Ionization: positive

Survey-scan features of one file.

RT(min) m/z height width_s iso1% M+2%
14.87 575.533 2.2e1 5 - -
14.87 271.100 1.7e1 3 - -
14.87 476.413 1.1e1 4 - -
14.87 636.629 3.2e1 12 - -
14.87 602.560 2.8e1 16 - -
14.87 588.550 2.7e1 6 - -
14.87 662.650 2.0e1 4 - -
14.87 313.905 1.6e1 5 - -
14.87 483.274 1.6e1 4 - -
14.88 576.547 4.5e1 12 - -
14.88 311.260 4.3e1 14 - -
14.88 608.607 4.0e1 11 - -
14.88 492.459 3.6e1 12 - -
14.88 582.592 3.2e1 8 - -
14.88 633.617 2.4e1 3 - -
14.88 569.585 2.2e1 7 - -
14.89 594.590 4.1e1 8 - -
14.89 533.488 2.2e1 13 - -
14.90 524.510 4.7e1 8 - -
14.90 562.523 4.3e1 7 - -
14.90 590.562 4.2e1 10 - -
14.90 630.591 3.2e1 6 - -
14.90 466.443 2.7e1 9 - -
14.90 549.523 2.0e1 10 - -
14.90 490.442 2.0e1 10 - -
14.90 664.664 2.0e1 9 - -
14.90 497.487 1.8e1 8 - -
14.90 635.624 1.6e1 8 - -
14.91 512.510 4.6e1 5 - -
14.91 538.529 4.5e1 8 - -
14.91 548.513 4.5e1 7 - -
14.91 546.496 4.0e1 7 - -
14.91 620.609 3.9e1 4 - -
14.91 482.480 3.1e1 3 - -
14.91 535.510 2.4e1 5 - -
14.91 555.560 1.5e1 5 - -
14.91 485.488 1.5e1 4 - -
14.91 527.535 1.3e1 5 - -
14.92 270.093 3.5e1 6 - -
14.92 646.623 3.1e1 12 - -
14.92 644.604 2.5e1 8 - -
14.92 454.453 1.6e1 4 - -
14.92 500.521 1.3e1 5 - -
14.92 455.442 1.3e1 4 - -
14.93 520.488 5.2e1 13 - -
14.93 537.516 3.0e1 5 - -
14.93 658.603 2.0e1 4 - -
14.93 591.563 1.8e1 4 - -
14.93 603.569 1.5e1 7 - -
14.93 109.519 1.1e1 5 - -
14.93 578.554 4.2e1 6 - -
14.93 568.564 3.6e1 8 - -
14.93 578.193 3.3e1 7 - -
14.93 596.609 2.8e1 10 - -
14.94 520.481 4.9e1 7 47 -
14.94 141.957 4.0e1 7 - -
14.94 466.268 3.2e1 4 - -
14.94 553.565 2.1e1 8 - -
14.95 538.538 5.9e1 5 - -
14.95 554.564 3.7e1 5 - -
14.95 498.501 3.6e1 11 - -
14.95 616.573 3.2e1 5 - -
14.95 495.466 2.5e1 6 - -
14.95 154.965 1.7e1 5 - -
14.95 125.967 1.3e1 5 - -
14.96 534.498 5.5e1 3 - -
14.96 482.468 5.0e1 4 - -
14.96 606.588 4.9e1 10 - -
14.96 644.617 3.1e1 5 - -
14.96 448.255 2.8e1 4 - -
14.96 642.595 2.7e1 7 - -
14.96 605.571 2.2e1 5 - -
14.96 629.572 1.7e1 6 - -
14.96 670.630 1.6e1 3 - -
14.96 573.513 1.5e1 5 - -
14.96 258.912 1.2e1 5 - -
14.97 145.955 5.5e1 21 - -
14.97 144.985 3.6e1 4 - -
14.97 648.650 3.6e1 3 - -
14.97 547.516 1.9e1 5 - -
14.98 536.519 6.0e1 6 46 -
14.98 662.666 2.7e1 7 - -
14.98 674.644 1.9e1 4 - -
14.98 114.013 1.8e1 7 - -
14.98 481.450 1.5e1 5 - -
14.98 552.541 4.9e1 14 - -
14.98 518.472 4.1e1 4 - -
14.98 624.643 3.9e1 3 - -
14.98 100.011 3.8e1 6 - -
14.98 527.236 3.3e1 17 - -
14.98 558.507 2.8e1 5 - -
14.98 572.525 2.6e1 4 - -
14.98 569.592 2.4e1 4 - -
14.98 185.987 1.7e1 5 - -
14.99 508.485 6.2e1 10 - -
14.99 520.485 5.8e1 10 - -
14.99 506.467 4.6e1 7 - -
14.99 574.521 4.1e1 5 - -
14.99 464.417 2.4e1 6 - -
14.99 676.681 2.1e1 5 - -
15.00 579.572 3.2e1 5 - -
15.00 224.994 1.9e1 4 - -
15.00 665.675 1.6e1 3 - -
15.01 538.529 5.6e1 3 - -
15.01 556.564 2.4e1 5 - -
15.01 244.889 1.7e1 3 - -
15.01 274.893 1.3e1 3 - -
15.01 271.100 1.3e1 4 - -
15.02 101.071 5.2e1 20 - -
15.02 588.551 3.8e1 6 - -
15.02 137.966 2.6e1 12 - -
15.02 686.655 2.1e1 6 - -
15.02 493.454 2.0e1 3 - -
15.02 113.518 1.2e1 9 - -
15.03 453.783 3.3e1 7 - -
15.03 614.556 2.9e1 2 - -
15.03 541.549 2.1e1 3 - -
15.03 639.126 1.8e1 5 - -
15.03 499.511 1.2e1 8 - -
15.04 245.880 3.7e1 6 - -
15.04 582.601 3.7e1 4 - -
15.04 602.560 3.3e1 5 - -
15.04 470.467 2.8e1 6 - -
15.04 633.612 1.6e1 7 - -
15.04 144.981 5.4e1 7 - -
15.04 590.562 4.9e1 6 - -
15.04 521.498 3.0e1 8 - -
15.04 581.571 2.7e1 4 - -
15.04 609.611 2.7e1 10 - -
15.04 507.471 2.4e1 6 - -
15.04 256.919 2.1e1 5 - -
15.05 243.889 6.7e1 6 - -
15.05 610.626 4.0e1 9 - -
15.05 454.434 2.7e1 9 - -
15.05 647.639 1.7e1 3 - -
15.05 147.951 1.6e1 4 - -
15.06 606.594 5.3e1 3 - -
15.06 551.538 3.9e1 7 - -
15.06 518.477 2.9e1 3 - -
15.06 619.605 2.4e1 3 - -
15.06 533.483 2.3e1 7 - -
15.07 526.533 5.8e1 17 - -
15.07 490.432 2.2e1 4 - -
15.07 456.456 1.9e1 6 - -
15.07 615.577 1.7e1 4 - -
15.08 539.194 5.7e1 9 53 -
15.08 270.096 2.3e1 12 - -
15.08 500.515 1.4e1 6 - -
15.09 636.639 5.2e1 9 - -
15.09 142.993 4.9e1 4 - -
15.09 620.600 4.9e1 3 - -
15.09 436.382 1.2e1 5 - -
15.09 243.887 6.8e1 9 - -
15.09 522.500 6.5e1 16 - -
15.09 616.571 3.9e1 6 - -
15.09 565.554 3.5e1 7 - -
15.09 628.587 3.5e1 6 - -
15.09 644.621 2.8e1 6 - -
15.09 589.551 2.7e1 3 - -
15.10 576.548 6.2e1 11 - -
15.10 622.622 4.8e1 6 - -
15.10 498.507 3.8e1 4 - -
15.10 549.518 3.4e1 11 - -
15.10 466.438 2.7e1 3 - -
15.10 178.991 2.5e1 4 - -
15.10 617.595 2.2e1 4 - -
15.10 559.508 1.7e1 7 - -
15.10 125.971 1.4e1 7 - -
15.11 506.467 4.9e1 15 - -
15.11 137.968 2.9e1 4 - -
15.11 656.608 2.2e1 9 - -
15.11 224.990 2.0e1 7 - -
15.11 167.984 2.0e1 18 - -
15.12 506.475 5.1e1 6 - -
15.12 527.238 4.4e1 6 - -
15.12 117.963 2.9e1 8 - -
15.12 497.487 2.7e1 7 - -
15.12 466.269 2.4e1 4 - -
15.12 581.575 2.4e1 3 - -
15.12 659.619 1.9e1 5 - -
15.12 625.645 1.8e1 5 - -
15.12 109.519 1.4e1 11 - -
15.13 532.489 4.9e1 11 - -
15.13 584.623 2.6e1 6 - -
15.13 100.957 2.3e1 13 - -
15.13 486.494 2.0e1 4 - -
15.13 103.960 2.0e1 14 - -
15.13 699.664 1.2e1 6 - -
15.13 428.423 1.2e1 4 - -
15.14 522.507 7.1e1 10 - -
15.14 115.966 6.1e1 14 - -
15.14 560.515 6.0e1 15 - -
15.14 580.585 5.2e1 6 - -
15.14 142.993 4.5e1 6 - -
15.14 588.551 3.6e1 5 - -
15.14 484.482 3.5e1 9 - -
15.14 553.545 3.0e1 5 - -
15.14 572.506 2.7e1 4 - -
15.14 598.619 2.0e1 3 - -
15.15 616.577 3.8e1 5 - -
15.15 100.012 6.9e1 28 - -
15.15 610.636 4.3e1 5 - -
15.15 518.469 3.8e1 11 - -
15.15 284.910 3.2e1 12 - -
15.15 117.958 3.0e1 10 - -
15.15 595.601 2.9e1 7 - -
15.15 495.474 2.8e1 7 - -
15.15 241.889 2.6e1 5 - -
15.15 448.260 2.5e1 2 - -
15.15 639.654 1.9e1 3 - -
15.16 165.992 5.2e1 38 - -
15.16 646.622 4.9e1 9 - -
15.16 551.537 4.1e1 7 - -
15.16 563.528 4.1e1 6 - -
15.16 156.990 3.1e1 6 - -
15.16 541.551 3.0e1 8 - -
15.16 530.467 2.8e1 5 - -
15.16 603.566 2.5e1 8 - -
15.16 672.638 2.4e1 3 - -
15.16 111.278 1.4e1 17 - -
15.16 691.684 1.4e1 5 - -
15.17 548.512 6.5e1 11 50 -
15.17 630.603 3.7e1 22 - -
15.17 649.648 3.0e1 9 - -
15.17 623.619 2.9e1 6 - -
15.17 509.489 2.7e1 5 - -
15.17 569.586 2.3e1 3 - -
15.17 137.963 2.3e1 3 - -
15.17 113.516 1.6e1 7 - -
15.17 399.309 1.4e1 3 - -
15.18 482.468 6.1e1 5 - -
15.18 602.570 3.7e1 9 - -
15.18 468.455 3.5e1 22 - -
15.18 523.507 3.2e1 7 - -
15.18 561.516 2.9e1 7 - -
15.18 258.899 1.6e1 3 - -
15.18 471.466 1.3e1 5 - -
15.19 115.964 6.5e1 4 - -
15.19 574.539 4.9e1 3 - -
15.19 553.551 3.1e1 4 - -
15.19 413.300 3.1e1 4 - -
15.19 274.890 1.3e1 6 - -
15.20 138.979 5.1e1 4 - -
15.20 532.478 4.7e1 6 - -
15.20 480.457 4.0e1 13 - -
15.20 624.652 3.8e1 4 - -
15.20 597.621 2.0e1 5 - -
15.20 601.543 2.0e1 7 - -
15.20 607.169 1.7e1 7 - -
15.20 580.575 6.4e1 18 - -
15.20 576.553 6.3e1 4 - -
15.20 634.623 5.0e1 4 - -
15.20 101.508 4.4e1 31 - -
15.20 466.433 3.7e1 4 - -
15.20 617.586 2.4e1 5 - -
15.20 499.509 2.2e1 4 - -
15.21 142.989 5.7e1 15 - -
15.21 586.531 3.5e1 10 57 -
15.21 575.544 3.5e1 4 - -
15.21 515.354 3.5e1 6 - -
15.21 686.650 2.3e1 6 - -
15.21 147.946 2.2e1 5 - -
15.21 493.453 2.0e1 7 - -
15.21 472.484 1.3e1 5 - -
15.21 685.616 1.3e1 4 - -
15.21 476.431 1.1e1 5 - -
15.22 506.255 5.7e1 21 - -
15.22 582.587 5.7e1 15 - -
15.22 138.975 5.1e1 4 - -
15.22 644.606 4.1e1 15 - -
15.22 567.562 3.4e1 4 - -
15.22 140.961 3.0e1 4 - -
15.22 591.565 2.8e1 8 - -
15.22 637.651 2.6e1 8 - -
15.22 466.265 2.3e1 4 - -
15.22 665.675 1.9e1 9 - -
15.22 626.560 1.9e1 6 - -
15.22 554.444 1.5e1 4 - -
15.22 573.513 1.3e1 5 - -
15.23 510.497 7.0e1 20 - -
15.23 546.499 5.1e1 10 - -
15.23 369.296 4.9e1 3 - -
15.23 610.623 4.6e1 3 - -
15.23 539.193 4.2e1 13 - -
15.23 635.629 3.3e1 4 - -
15.23 504.454 3.0e1 6 - -
15.24 141.958 7.0e1 6 - -
15.24 537.517 4.7e1 14 - -
15.24 565.553 4.4e1 4 - -
15.24 511.511 3.6e1 8 - -
15.24 114.016 3.2e1 24 - -
15.24 183.961 2.5e1 6 - -
15.24 156.988 2.2e1 6 - -
15.24 178.990 2.0e1 5 - -
15.24 607.188 1.3e1 4 - -
15.25 527.242 4.7e1 4 - -
15.25 101.010 3.9e1 30 - -
15.25 113.966 3.9e1 20 - -
15.25 525.515 3.7e1 8 - -
15.25 313.906 2.6e1 7 - -
15.25 680.686 2.2e1 3 - -
15.25 442.438 1.9e1 7 - -
15.25 643.618 1.8e1 5 - -
15.26 534.504 6.8e1 13 - -
15.26 604.572 6.4e1 5 - -
15.26 527.232 6.1e1 18 - -
15.26 608.607 5.9e1 7 - -
15.26 554.556 5.8e1 9 - -
15.26 648.640 5.3e1 7 - -
15.26 577.546 4.2e1 6 - -
15.26 541.192 3.1e1 3 - -
15.26 448.249 2.0e1 6 - -
15.26 113.520 1.8e1 2 - -
15.26 568.576 6.7e1 19 - -
15.26 243.886 5.5e1 6 - -
15.26 602.570 4.1e1 3 - -
15.26 672.652 3.1e1 3 - -
15.26 664.674 2.9e1 6 - -
15.27 496.486 6.7e1 16 - -
15.27 622.617 6.4e1 4 - -
15.27 115.966 6.1e1 19 - -
15.27 494.466 5.7e1 16 - -
15.27 471.326 4.9e1 7 - -
15.27 544.486 2.8e1 4 - -
15.27 643.602 2.2e1 6 - -
15.28 582.595 4.8e1 5 - -
15.28 658.631 3.5e1 5 - -
15.28 146.981 3.2e1 6 - -
15.28 547.493 2.6e1 7 - -
15.28 226.957 1.4e1 4 - -
15.29 605.573 3.2e1 6 - -
15.29 569.573 3.0e1 6 - -
15.29 561.533 2.9e1 5 - -
15.29 663.654 2.3e1 3 - -
15.29 185.989 1.8e1 6 - -
15.29 685.636 1.5e1 7 - -
15.30 532.478 5.2e1 4 - -
15.30 482.475 4.3e1 4 - -
15.30 572.511 3.5e1 8 - -
15.30 470.472 3.3e1 7 43 -
15.30 147.954 1.6e1 6 - -
15.30 101.973 1.4e1 5 - -
15.31 604.582 6.1e1 3 - -
15.31 110.018 5.3e1 49 - -
15.31 581.588 4.1e1 7 - -
15.31 575.534 3.5e1 8 - -
15.31 535.511 3.1e1 3 - -
15.31 504.452 3.0e1 5 50 -
15.31 688.676 2.8e1 19 - -
15.31 428.310 1.8e1 6 - -
15.31 512.510 6.2e1 9 - -
15.31 650.656 5.7e1 3 - -
15.31 549.512 3.5e1 4 - -
15.31 583.601 3.2e1 4 - -
15.31 113.963 3.1e1 6 - -
15.31 656.603 2.6e1 6 - -
15.31 183.965 2.6e1 3 - -
15.31 313.903 2.5e1 8 - -
15.31 654.581 1.7e1 4 - -
15.32 620.610 5.9e1 12 - -
15.32 609.612 4.1e1 9 - -
15.32 478.440 2.6e1 5 - -
15.32 702.681 2.6e1 8 - -
15.32 559.140 2.5e1 4 - -
15.32 224.994 2.1e1 8 - -
15.32 113.516 1.7e1 4 - -
15.33 526.522 6.5e1 3 - -
15.33 145.955 6.2e1 17 - -
15.33 606.599 6.2e1 16 - -
15.33 593.275 4.8e1 6 50 -
15.33 525.525 3.9e1 5 - -
15.33 516.440 3.0e1 6 - -
15.33 663.664 2.4e1 6 - -
15.33 103.958 2.4e1 26 - -
15.33 456.458 2.2e1 7 - -
15.33 476.422 1.5e1 5 - -
15.34 521.483 2.9e1 4 - -
15.34 527.539 2.6e1 4 - -
15.34 533.489 2.6e1 5 - -
15.34 651.656 2.6e1 4 - -
15.34 541.191 2.4e1 4 - -
15.34 490.441 2.1e1 8 - -
15.34 673.641 2.0e1 10 - -
15.34 188.975 1.7e1 5 - -
15.34 207.015 1.2e1 3 - -
15.35 630.590 4.9e1 11 - -
15.35 600.552 4.0e1 8 - -
15.35 621.612 3.3e1 6 - -
15.35 117.957 2.2e1 4 - -
15.35 450.395 1.9e1 6 - -
15.35 472.476 1.6e1 4 - -
15.35 105.954 1.4e1 4 - -
15.35 304.895 1.3e1 5 - -
15.36 465.266 5.3e1 11 - -
15.36 480.449 4.0e1 8 43 -
15.36 567.576 3.8e1 8 - -
15.36 544.484 3.7e1 4 57 -
15.36 633.610 3.3e1 3 - -
15.36 513.526 2.5e1 5 - -
15.36 555.561 2.4e1 6 - -
